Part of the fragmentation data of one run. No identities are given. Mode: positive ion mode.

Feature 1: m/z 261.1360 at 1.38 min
[97.0625,42]
[101.0057,40]
[102.9169,37]
[136.9503,40]
[137.8415,36]
[178.9451,100]
[179.9587,35]
[180.9461,71]
[181.9623,41]
[183.1075,37]
[184.0216,40]
[193.9914,40]
[195.0434,35]
[196.9543,44]
[202.8613,36]
[207.1041,43]
[219.0990,37]
[221.9987,37]
[226.9905,43]
[227.9270,66]
[234.1798,37]
[259.1183,43]

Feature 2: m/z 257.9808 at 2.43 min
[85.8752,10]
[101.0657,9]
[101.9417,11]
[117.8553,11]
[121.1011,17]
[134.9567,18]
[162.9705,11]
[178.9454,100]
[179.1113,14]
[179.9622,53]
[180.9513,16]
[181.0932,13]
[181.9588,10]
[197.9729,20]
[198.9907,10]
[212.9600,11]
[215.0905,10]
[217.1416,11]
[219.1009,10]
[219.2111,10]
[234.9147,10]
[246.1651,11]

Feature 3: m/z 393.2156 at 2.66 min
[149.0260,9]
[156.9913,10]
[178.1029,7]
[188.0333,9]
[195.0987,7]
[195.9335,6]
[197.0746,7]
[231.1227,7]
[237.9285,6]
[251.1231,7]
[257.8891,11]
[274.9485,9]
[282.9356,9]
[292.9249,7]
[295.1192,7]
[303.8536,8]
[310.1514,6]
[312.8843,6]
[312.9829,7]
[315.0885,9]
[391.1965,6]
[393.2101,100]

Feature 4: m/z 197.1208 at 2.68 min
[53.9485,6]
[107.0865,20]
[116.9809,7]
[121.0616,8]
[122.0555,24]
[127.0396,6]
[133.1005,15]
[134.9530,7]
[135.1181,35]
[136.1223,5]
[140.1456,5]
[148.0359,6]
[151.0100,5]
[156.9641,9]
[158.0011,17]
[161.0980,29]
[162.1012,8]
[166.0480,6]
[179.1074,69]
[180.1107,6]
[194.9948,8]
[197.1184,100]

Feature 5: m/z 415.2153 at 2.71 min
[133.0882,8]
[161.0951,7]
[163.9775,8]
[179.9725,8]
[198.2080,10]
[198.8810,6]
[208.8806,10]
[217.0387,7]
[219.1001,100]
[220.1071,15]
[237.1128,7]
[239.9685,6]
[249.0555,8]
[252.0735,7]
[323.0305,6]
[361.0195,10]
[399.2843,6]
[413.2668,5]

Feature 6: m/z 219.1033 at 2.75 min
[119.0877,2]
[125.0107,3]
[132.0156,3]
[134.9547,5]
[140.0049,3]
[140.9922,3]
[141.0563,3]
[143.0464,3]
[148.1228,3]
[157.0386,3]
[161.0909,3]
[162.9705,3]
[171.0713,4]
[175.1115,3]
[176.0371,3]
[176.9493,4]
[178.9505,4]
[179.0550,3]
[180.1059,3]
[183.0855,3]
[217.1041,16]
[219.1002,100]

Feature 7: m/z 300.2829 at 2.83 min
[135.1137,33]
[140.1431,79]
[145.1008,32]
[162.9712,71]
[164.0995,31]
[171.1248,100]
[194.0851,37]
[200.0921,33]
[204.9666,34]
[219.0970,41]
[220.0993,76]
[223.9416,33]
[224.9613,34]
[235.1640,54]
[240.9858,97]
[251.0849,33]
[261.1140,38]
[263.7354,64]
[283.1429,35]
[284.2458,44]
[298.1276,35]
[298.3105,33]

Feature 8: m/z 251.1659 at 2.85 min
[98.9775,5]
[121.1030,7]
[140.1437,6]
[144.0384,5]
[145.0553,5]
[145.1009,10]
[146.0494,5]
[159.0578,5]
[159.1194,5]
[162.9733,5]
[172.0645,5]
[178.9449,7]
[193.0837,5]
[195.0902,5]
[212.0883,6]
[214.0959,5]
[223.8405,6]
[231.1105,5]
[237.1114,5]
[249.1045,7]
[249.1492,17]
[251.1620,100]

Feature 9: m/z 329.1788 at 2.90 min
[123.0425,47]
[154.9432,43]
[155.8885,50]
[157.1010,44]
[161.1404,43]
[188.1561,61]
[219.1311,42]
[226.1782,43]
[234.1278,44]
[240.1070,45]
[253.1329,48]
[255.1477,51]
[269.1538,100]
[270.0366,45]
[271.1694,97]
[286.2831,66]
[291.0815,55]
[291.2157,78]
[292.0840,52]
[295.2422,54]
[317.6549,44]
[327.1560,56]

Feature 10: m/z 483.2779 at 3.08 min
[128.9671,10]
[133.0974,11]
[149.0255,10]
[167.0167,11]
[191.1878,10]
[197.1335,10]
[203.1759,10]
[241.0024,10]
[258.2314,11]
[290.1183,11]
[335.2488,10]
[398.1915,10]
[423.2690,13]
[443.2419,100]
[444.2446,43]
[445.2502,15]
[446.2445,10]
[450.2349,10]
[466.3106,10]
[467.2253,10]
[481.2554,42]
[483.2713,31]

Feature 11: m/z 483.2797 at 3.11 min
[111.0467,10]
[147.1195,10]
[163.1478,11]
[227.0983,11]
[259.2431,10]
[267.1373,15]
[309.1606,10]
[321.1767,11]
[334.0692,10]
[338.1228,11]
[385.2844,10]
[407.2016,10]
[421.2470,12]
[441.2639,12]
[442.2606,10]
[443.2414,100]
[444.2447,45]
[445.2374,13]
[465.2430,10]
[465.2691,17]
[466.2407,10]
[481.2574,47]

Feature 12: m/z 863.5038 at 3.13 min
[149.1251,7]
[191.1327,8]
[195.0654,7]
[251.0791,7]
[268.1400,7]
[280.1407,7]
[299.2361,12]
[300.2386,8]
[359.6555,9]
[366.1692,7]
[373.2102,9]
[397.2268,10]
[421.2576,19]
[443.2421,100]
[444.2436,53]
[445.2525,9]
[480.1940,8]
[484.2825,10]
[558.2317,8]
[776.3112,9]
[833.5700,7]
[863.4932,20]

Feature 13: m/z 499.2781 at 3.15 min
[135.1142,4]
[257.2313,4]
[259.2410,8]
[368.2268,3]
[385.2375,14]
[386.2386,4]
[403.2482,23]
[404.2516,11]
[405.2480,3]
[421.2590,100]
[422.2647,29]
[423.2590,6]
[455.2751,4]
[457.2795,3]
[481.2578,7]
[496.2467,3]
[497.2549,19]

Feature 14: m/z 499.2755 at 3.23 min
[123.0379,20]
[161.0923,20]
[177.0842,21]
[223.0199,30]
[224.8659,25]
[230.0526,20]
[289.0914,20]
[355.1586,21]
[399.2915,24]
[411.7798,20]
[419.2649,20]
[421.2506,20]
[433.2972,24]
[437.2606,21]
[450.2635,21]
[455.2795,30]
[456.2738,39]
[457.2629,22]
[466.2744,20]
[479.2429,29]
[497.2571,83]
[497.2823,100]

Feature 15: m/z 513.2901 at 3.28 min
[119.0853,10]
[159.1178,10]
[193.0435,16]
[237.0372,58]
[239.9308,10]
[259.2414,14]
[290.1310,11]
[321.1366,10]
[394.1735,10]
[397.2663,17]
[434.2669,10]
[438.2742,10]
[469.2903,85]
[470.2968,78]
[471.2621,18]
[472.2362,10]
[477.2752,12]
[479.2929,10]
[495.2602,11]
[499.2544,13]
[511.2101,16]
[513.2825,100]

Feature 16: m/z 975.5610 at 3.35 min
[223.0237,10]
[237.0383,9]
[367.7964,6]
[383.2814,8]
[389.1281,6]
[433.2804,6]
[455.2729,6]
[457.2797,6]
[477.2743,9]
[483.2699,22]
[484.3138,6]
[485.2826,10]
[497.2844,6]
[499.2664,100]
[500.2714,63]
[501.2816,13]
[513.2848,24]
[514.2838,8]
[517.2519,7]
[527.2934,9]
[529.2786,11]
[531.2503,7]

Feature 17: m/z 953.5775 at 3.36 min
[237.0376,23]
[261.1847,11]
[356.2057,15]
[413.2682,14]
[438.2969,13]
[441.2604,17]
[459.2724,25]
[461.2863,14]
[465.2643,43]
[467.2738,13]
[477.2835,100]
[478.2891,25]
[479.2882,12]
[481.2537,15]
[483.2751,22]
[499.2699,17]
[509.2886,14]
[511.2546,14]
[511.2955,16]
[512.2884,12]
[514.2872,14]
[515.2911,16]

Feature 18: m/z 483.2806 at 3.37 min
[123.1150,9]
[149.1294,8]
[163.1497,8]
[215.0808,8]
[257.2256,7]
[259.2398,14]
[319.2204,8]
[356.1972,10]
[383.2548,12]
[403.2821,11]
[421.2553,8]
[439.2837,100]
[440.2853,95]
[441.2842,11]
[444.2607,8]
[457.2871,12]
[458.2786,8]
[465.2548,12]
[466.2661,17]
[467.2644,8]
[469.2968,9]
[481.2545,77]

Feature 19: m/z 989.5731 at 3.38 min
[223.0219,11]
[237.0366,23]
[411.2881,13]
[427.2528,5]
[478.2798,4]
[481.2624,6]
[483.2783,9]
[483.3113,6]
[497.2818,11]
[499.2675,100]
[500.2695,35]
[501.2711,11]
[511.2814,4]
[512.2620,4]
[513.2812,30]
[514.2865,4]
[515.2822,6]
[517.2302,6]
[543.2935,5]
[545.2349,4]
[545.2968,4]
[903.5151,6]

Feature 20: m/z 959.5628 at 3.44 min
[223.0230,10]
[425.2612,5]
[455.2712,7]
[465.2581,6]
[477.2796,4]
[478.2881,4]
[479.3021,7]
[481.2543,5]
[481.3001,4]
[483.2715,15]
[484.2702,6]
[497.2456,4]
[498.2946,5]
[499.2677,100]
[500.2737,29]
[501.2749,17]
[502.2836,6]
[513.2859,7]
[514.2870,5]
[515.2991,10]
[517.3141,4]
[544.3045,4]

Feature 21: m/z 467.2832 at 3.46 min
[101.0596,10]
[125.0241,15]
[147.1146,17]
[161.1203,10]
[163.1477,10]
[164.1508,10]
[170.0338,10]
[187.1474,10]
[189.1651,15]
[193.0526,10]
[199.1168,13]
[223.1207,11]
[237.1158,10]
[257.2216,11]
[289.2036,12]
[381.2387,10]
[387.2489,12]
[419.2900,10]
[428.2926,10]
[447.2702,28]
[448.2640,22]
[465.2618,100]

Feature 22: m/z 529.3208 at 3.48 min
[113.1305,9]
[175.1168,10]
[251.0536,32]
[253.0678,22]
[257.2298,12]
[263.1735,9]
[275.2500,10]
[277.1704,9]
[333.2072,10]
[351.6645,10]
[357.2625,11]
[374.2103,9]
[389.1523,9]
[407.1977,9]
[427.2003,12]
[465.2603,15]
[466.7689,10]
[483.7547,12]
[487.2527,15]
[509.2882,12]
[527.2936,43]
[529.3133,100]

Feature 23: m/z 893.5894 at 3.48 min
[151.1123,5]
[163.1532,7]
[191.1051,6]
[231.2074,5]
[237.1459,5]
[275.2374,6]
[381.2748,14]
[399.2880,36]
[401.3021,9]
[415.2831,8]
[416.2825,9]
[417.3000,100]
[418.3051,29]
[431.2866,6]
[465.2603,5]
[477.2900,5]
[478.2860,7]
[479.2966,9]
[481.2624,10]
[483.2758,13]
[499.2610,5]
[501.2790,5]

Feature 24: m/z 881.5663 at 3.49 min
[65.8904,11]
[189.0170,12]
[191.0280,8]
[207.0550,8]
[247.1367,9]
[402.2922,8]
[407.2292,8]
[417.3029,11]
[437.2678,23]
[438.2646,9]
[439.2805,29]
[440.2770,11]
[465.2619,100]
[466.2657,39]
[467.2710,61]
[468.2804,16]
[477.2754,8]
[482.8227,9]
[499.2625,12]
[527.3016,16]
[879.5263,9]
[881.5531,18]

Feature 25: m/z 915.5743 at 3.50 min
[396.4140,11]
[417.2930,11]
[438.2586,11]
[455.2717,11]
[459.2645,14]
[465.2603,18]
[466.2563,13]
[467.2755,11]
[469.2715,15]
[470.2878,12]
[471.2700,16]
[477.2769,16]
[495.2696,11]
[497.2862,45]
[498.2973,14]
[499.2162,14]
[499.2674,100]
[500.2668,32]
[501.2844,47]
[502.2917,18]
[557.3103,13]
[915.5662,15]

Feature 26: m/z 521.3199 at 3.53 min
[135.1478,13]
[157.0502,18]
[189.0564,22]
[247.0622,18]
[257.2917,18]
[275.3021,20]
[321.2311,14]
[427.3887,22]
[439.3813,46]
[440.3842,28]
[441.3758,16]
[457.3685,30]
[465.3767,17]
[471.3576,17]
[475.3821,17]
[481.4013,17]
[483.3860,100]
[484.3960,29]
[485.4123,15]
[501.3851,14]
[503.4203,22]
[519.3599,14]

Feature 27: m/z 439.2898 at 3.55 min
[107.1360,46]
[135.0046,30]
[143.1574,27]
[151.1108,31]
[153.1389,31]
[161.2099,24]
[163.1162,100]
[164.1152,31]
[175.1527,38]
[185.1502,25]
[265.3264,27]
[289.3545,25]
[312.7831,27]
[369.8224,28]
[379.2613,24]
[381.4658,40]
[407.4492,43]
[422.4161,25]
[423.4535,26]
[425.4704,34]
[437.4454,62]
[437.4778,45]

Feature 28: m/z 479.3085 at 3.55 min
[147.1901,5]
[161.2081,5]
[163.1137,9]
[167.1165,5]
[191.1684,4]
[191.1905,3]
[209.2446,4]
[349.3269,4]
[425.4636,4]
[429.9796,3]
[436.9757,3]
[439.4908,100]
[440.4972,11]
[441.4680,6]
[443.4918,17]
[444.4894,8]
[457.4999,3]
[459.5074,3]
[460.4987,5]
[461.5073,11]
[462.5153,5]
[477.5169,5]

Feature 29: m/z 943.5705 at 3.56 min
[251.1737,4]
[437.4817,3]
[439.4904,69]
[440.4954,15]
[441.4959,3]
[479.5293,3]
[481.4828,3]
[481.5189,3]
[482.4921,4]
[483.5009,100]
[484.5069,20]
[485.5085,8]
[487.4986,4]
[497.5197,4]
[498.4842,4]
[499.5392,10]
[527.5076,4]
[527.5468,3]
[528.5579,3]

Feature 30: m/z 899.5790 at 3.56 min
[163.1139,15]
[423.4424,12]
[424.4609,13]
[425.4748,17]
[437.4703,14]
[439.4927,100]
[440.4994,20]
[441.4794,15]
[441.5095,13]
[443.4785,13]
[453.4803,14]
[455.4783,15]
[456.4944,19]
[465.4770,31]
[467.4997,27]
[468.4957,17]
[482.4993,14]
[483.5039,87]
[484.5052,23]
[485.5142,12]
[524.5538,15]
[557.5798,12]

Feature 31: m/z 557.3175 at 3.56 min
[119.1490,8]
[153.0745,8]
[163.1104,14]
[168.1011,9]
[174.1792,8]
[175.0868,8]
[189.1026,14]
[231.7839,8]
[281.1982,22]
[309.2723,8]
[329.3128,14]
[386.3072,8]
[439.4883,43]
[443.4865,14]
[459.4894,10]
[461.5060,11]
[465.4907,11]
[481.5266,9]
[483.5035,100]
[484.5097,14]
[513.5302,16]
[514.4559,10]

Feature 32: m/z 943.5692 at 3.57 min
[207.1255,4]
[439.4909,77]
[440.4944,20]
[441.4917,5]
[461.5121,4]
[479.5205,4]
[483.5006,100]
[484.5030,30]
[485.5069,6]
[499.5358,4]
[509.5282,4]

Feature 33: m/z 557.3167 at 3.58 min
[140.1345,5]
[179.0972,6]
[221.1328,5]
[233.2253,5]
[238.1641,6]
[305.3005,5]
[374.9001,5]
[380.1605,6]
[381.4601,12]
[397.8712,6]
[401.4769,5]
[412.4662,5]
[439.4910,30]
[453.4482,6]
[461.9789,5]
[469.4669,5]
[477.5030,8]
[483.5026,100]
[513.4582,9]
[533.5156,10]
[534.5067,8]
[555.5466,5]

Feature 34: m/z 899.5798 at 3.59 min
[163.1109,15]
[327.3191,9]
[381.4547,10]
[399.4742,13]
[407.4130,10]
[425.4759,26]
[437.4736,10]
[439.4904,100]
[440.4968,51]
[441.5030,23]
[443.4926,26]
[447.5287,10]
[461.5031,16]
[465.4840,40]
[466.4829,13]
[467.4937,9]
[479.4740,9]
[481.4884,15]
[483.5020,48]
[484.5075,20]
[485.5110,13]
[486.5053,10]

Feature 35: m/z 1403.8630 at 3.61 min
[423.4645,3]
[437.4448,3]
[439.4904,26]
[440.4937,8]
[441.4929,4]
[443.4913,4]
[444.4959,4]
[461.5020,4]
[481.4815,4]
[482.5261,3]
[483.5002,100]
[484.5030,42]
[485.5057,6]
[711.1949,4]
[889.9614,3]
[944.0013,42]
[945.0027,31]
[946.0046,8]
[948.0078,5]

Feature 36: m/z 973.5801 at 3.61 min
[439.4863,25]
[466.5457,11]
[467.5458,10]
[468.5015,9]
[471.5520,9]
[481.5223,10]
[483.5024,38]
[484.5026,10]
[487.4889,11]
[499.5011,9]
[499.5450,17]
[510.5450,12]
[511.5502,18]
[513.5234,25]
[515.5391,100]
[516.5490,25]
[517.5357,10]
[517.5861,9]
[527.5115,9]
[529.5105,12]
[557.5740,12]
[972.0713,11]

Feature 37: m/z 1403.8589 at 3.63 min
[439.4885,21]
[440.4915,8]
[443.4846,3]
[462.5161,3]
[483.5016,100]
[484.5034,28]
[485.5056,8]
[944.0023,29]
[945.0020,25]
[946.0110,10]
[947.0079,6]

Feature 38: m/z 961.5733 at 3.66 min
[180.1510,8]
[439.4895,19]
[440.5190,6]
[455.4622,9]
[456.4738,6]
[457.5065,18]
[461.4836,10]
[481.4809,6]
[483.4962,7]
[484.4988,7]
[497.4883,14]
[497.5206,13]
[499.4861,20]
[499.5378,23]
[500.4992,7]
[500.5538,10]
[501.5191,100]
[502.5251,16]
[503.5276,10]
[505.4933,7]
[519.5204,6]
[921.9844,7]

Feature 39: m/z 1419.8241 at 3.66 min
[443.4869,12]
[461.5097,14]
[479.5181,13]
[483.5007,14]
[484.5075,11]
[499.4466,10]
[499.4891,25]
[501.5178,29]
[502.5247,21]
[503.5216,12]
[505.4883,25]
[871.9496,100]
[872.9481,49]
[873.9574,17]
[889.9665,11]
[890.9839,18]
[915.9585,19]
[959.9646,10]
[962.0156,11]
[963.0233,12]
[966.0039,10]
[1376.4761,11]

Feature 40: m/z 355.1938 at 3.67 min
[135.1527,54]
[137.0289,73]
[143.1112,58]
[147.1565,77]
[149.1699,54]
[155.1408,68]
[167.1434,59]
[168.0608,79]
[206.0539,55]
[217.1102,59]
[235.1100,62]
[241.0528,62]
[258.1321,62]
[260.2022,62]
[267.1902,63]
[273.1874,63]
[295.2407,100]
[306.2129,79]
[319.1364,69]
[321.2379,52]
[323.6827,62]
[353.2497,51]

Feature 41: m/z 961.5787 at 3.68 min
[175.2055,7]
[257.2906,6]
[395.3852,6]
[425.3582,6]
[439.3860,11]
[443.3780,7]
[458.4023,6]
[461.3724,22]
[467.3857,8]
[479.3489,7]
[479.4135,6]
[481.4099,9]
[483.3854,18]
[486.1351,6]
[497.3911,10]
[499.3299,6]
[499.3936,7]
[501.4006,100]
[502.4028,42]
[505.3696,7]
[543.4123,6]
[625.4491,8]

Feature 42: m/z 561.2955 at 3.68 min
[161.1633,8]
[163.0793,9]
[173.0596,8]
[203.2256,8]
[243.0906,9]
[400.4069,9]
[439.3840,58]
[440.3894,16]
[441.4018,9]
[463.3417,9]
[464.6537,10]
[479.3956,8]
[483.3873,100]
[484.3898,30]
[485.3996,25]
[487.3823,9]
[501.3876,8]
[537.4166,9]
[557.4462,9]
[558.4431,19]
[559.3779,14]
[559.4530,17]

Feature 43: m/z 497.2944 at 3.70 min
[149.1338,40]
[162.1423,28]
[170.0278,34]
[181.0846,31]
[187.1482,38]
[244.0984,23]
[253.1486,26]
[257.2276,41]
[259.2343,24]
[272.2912,23]
[399.7898,26]
[413.7126,24]
[426.2789,36]
[453.2503,30]
[455.2776,27]
[456.2790,28]
[458.2865,28]
[471.2596,24]
[476.3131,28]
[489.7743,24]
[495.2724,39]
[497.2881,100]

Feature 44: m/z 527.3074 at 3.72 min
[163.0431,33]
[189.0140,52]
[207.0576,30]
[219.0630,32]
[327.1888,30]
[356.2696,34]
[367.0410,30]
[412.2644,32]
[421.2843,32]
[424.2635,30]
[426.2951,34]
[446.2770,38]
[449.2616,34]
[451.2839,41]
[483.3044,100]
[484.2778,63]
[485.2769,33]
[495.7825,31]
[511.2846,78]
[525.2263,30]
[525.2793,51]
[525.2897,71]

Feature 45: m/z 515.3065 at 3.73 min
[101.0014,19]
[134.9796,18]
[173.0028,18]
[193.0687,20]
[219.0522,20]
[224.0208,19]
[257.2402,20]
[275.2350,22]
[283.0724,20]
[437.2604,33]
[437.3207,21]
[439.2787,21]
[441.3031,27]
[453.2625,23]
[472.2686,28]
[483.2727,28]
[495.3109,22]
[496.7668,18]
[499.2682,100]
[500.2693,39]
[512.3119,21]
[513.2821,60]

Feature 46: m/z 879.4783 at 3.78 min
[245.9897,4]
[289.0714,4]
[356.1836,4]
[405.2618,4]
[437.1916,100]
[438.1967,18]
[439.1993,6]
[449.2551,6]
[453.1529,4]
[461.3111,4]
[461.8969,5]
[466.2521,6]
[467.2815,10]
[469.2830,9]
[470.3056,7]
[482.2936,4]
[493.2883,5]
[612.2675,4]
[639.2852,4]
[675.3212,4]
[681.3289,4]
[767.1436,5]

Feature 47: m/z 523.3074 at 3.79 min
[147.1145,9]
[163.1476,13]
[188.1615,9]
[203.1840,11]
[207.0263,10]
[213.1389,11]
[213.1679,9]
[242.1281,18]
[248.0730,10]
[362.1582,9]
[439.2671,9]
[465.3047,9]
[481.2940,17]
[483.2163,11]
[483.3073,100]
[484.2807,15]
[485.2821,12]
[486.7929,9]
[489.9729,10]
[503.2924,15]
[521.3015,18]
[523.3062,22]

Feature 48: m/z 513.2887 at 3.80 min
[146.0303,11]
[146.8709,11]
[149.1335,12]
[234.1341,12]
[237.0368,33]
[297.1126,11]
[334.1708,10]
[410.2069,12]
[423.2565,11]
[433.2881,12]
[435.2444,12]
[437.1819,14]
[437.2610,12]
[469.2613,22]
[470.2604,14]
[473.2239,10]
[473.2786,14]
[477.2423,20]
[495.2534,16]
[497.2543,11]
[511.2994,29]
[513.2816,100]

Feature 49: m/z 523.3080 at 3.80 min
[107.0820,13]
[133.1002,20]
[151.0782,13]
[163.0308,14]
[207.0224,14]
[208.0329,14]
[226.0975,13]
[251.0433,19]
[257.2254,21]
[415.2827,17]
[419.6732,15]
[438.1961,18]
[440.2900,14]
[449.2723,15]
[481.3077,17]
[483.3092,100]
[484.3086,17]
[485.2925,26]
[486.3088,15]
[512.2842,14]
[521.3076,33]
[523.3047,43]

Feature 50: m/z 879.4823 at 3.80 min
[271.0856,5]
[294.1048,4]
[375.2662,5]
[377.2312,4]
[379.2052,4]
[379.2401,5]
[437.1942,100]
[438.1951,26]
[439.1970,10]
[440.9250,4]
[447.2960,7]
[453.1745,4]
[465.2646,7]
[467.2791,10]
[468.2882,6]
[469.2880,6]
[507.3052,5]
[509.3289,4]
[512.2932,4]
[515.9982,4]
[523.3345,5]
[525.3443,4]

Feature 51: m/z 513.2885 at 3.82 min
[79.8912,38]
[95.0862,33]
[101.0036,34]
[149.0198,47]
[163.1477,47]
[183.0965,34]
[237.0374,100]
[257.2262,33]
[380.6949,34]
[389.6827,33]
[414.0656,34]
[415.2773,35]
[437.2697,44]
[457.2935,34]
[469.2588,58]
[470.2645,62]
[472.2633,51]
[474.2896,51]
[485.2269,33]
[486.5738,34]
[511.2598,56]
[511.3025,81]

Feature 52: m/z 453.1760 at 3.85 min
[125.0975,59]
[135.1139,56]
[179.0918,55]
[193.0857,56]
[200.0952,59]
[213.1622,63]
[214.1746,84]
[261.0372,58]
[297.1297,74]
[299.1537,58]
[310.2251,54]
[386.1351,57]
[387.3367,52]
[393.3015,60]
[408.2420,61]
[425.1461,64]
[433.2881,80]
[434.2982,91]
[437.2712,75]
[439.3299,52]
[451.2537,100]
[451.2932,80]

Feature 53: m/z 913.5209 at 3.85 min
[191.1381,7]
[252.0892,6]
[273.1230,6]
[430.1115,13]
[437.1970,100]
[438.1976,28]
[438.2709,6]
[439.1971,16]
[467.2734,9]
[469.2785,9]
[475.1784,7]
[497.2874,10]
[497.3667,8]
[498.3033,17]
[499.1037,7]
[499.2993,46]
[500.3077,22]
[507.3109,7]
[511.2845,9]
[513.3477,8]
[538.7164,8]
[709.2203,7]

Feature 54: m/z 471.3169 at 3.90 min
[149.0598,28]
[149.1323,14]
[151.0390,12]
[151.0756,14]
[179.0719,15]
[189.1607,13]
[193.0139,21]
[195.0649,11]
[254.0775,12]
[257.2262,16]
[259.2422,22]
[260.2451,16]
[409.2707,17]
[423.2577,22]
[425.3037,18]
[426.3105,26]
[428.2936,20]
[439.2756,16]
[452.2918,14]
[456.2864,18]
[469.2570,93]
[471.3117,100]

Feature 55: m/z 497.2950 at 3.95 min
[160.0936,19]
[221.0385,23]
[223.0269,22]
[235.1339,16]
[251.1672,19]
[275.1924,17]
[297.1415,29]
[339.1662,16]
[349.1720,16]
[395.2219,24]
[421.2689,17]
[455.2792,100]
[456.2798,58]
[466.2959,29]
[476.2982,21]
[479.2710,20]
[480.2766,17]
[481.2871,20]
[481.3209,18]
[483.2722,24]
[494.2918,50]
[495.2721,67]

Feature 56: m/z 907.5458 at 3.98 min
[443.2820,4]
[444.2852,3]
[465.2624,100]
[466.2633,38]
[467.2706,12]
[468.3075,4]

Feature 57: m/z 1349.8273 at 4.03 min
[425.2654,5]
[441.2609,4]
[443.2734,5]
[444.2875,3]
[465.2611,100]
[466.2625,27]
[467.2726,8]
[468.2690,4]
[683.3889,10]
[683.8882,13]
[684.3824,4]
[684.8847,4]
[904.5366,3]
[905.5247,4]
[907.5309,26]
[908.5331,18]
[909.5422,5]
[910.5454,3]

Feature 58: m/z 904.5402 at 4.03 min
[443.2769,9]
[444.2824,3]
[465.2617,100]
[466.2642,25]

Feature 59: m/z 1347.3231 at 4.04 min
[443.2844,5]
[465.2596,100]
[466.2628,42]
[467.2638,6]
[507.2861,4]
[683.3773,14]
[683.8933,8]
[684.3885,4]
[904.5151,8]
[905.0223,11]
[905.5211,7]
[907.0214,4]
[907.5281,48]
[908.5322,22]
[909.5367,7]
[910.5234,4]
[1126.6649,4]

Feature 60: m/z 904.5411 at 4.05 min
[443.2808,6]
[465.2624,100]
[466.2647,23]
[467.2682,3]

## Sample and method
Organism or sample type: Cyanobacteria
Instrument: maXis
Preparation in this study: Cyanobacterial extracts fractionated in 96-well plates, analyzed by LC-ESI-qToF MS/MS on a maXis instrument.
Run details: method: LC-ESI-qToF MS/MS, maXis
Dataset: Cyanobacteria
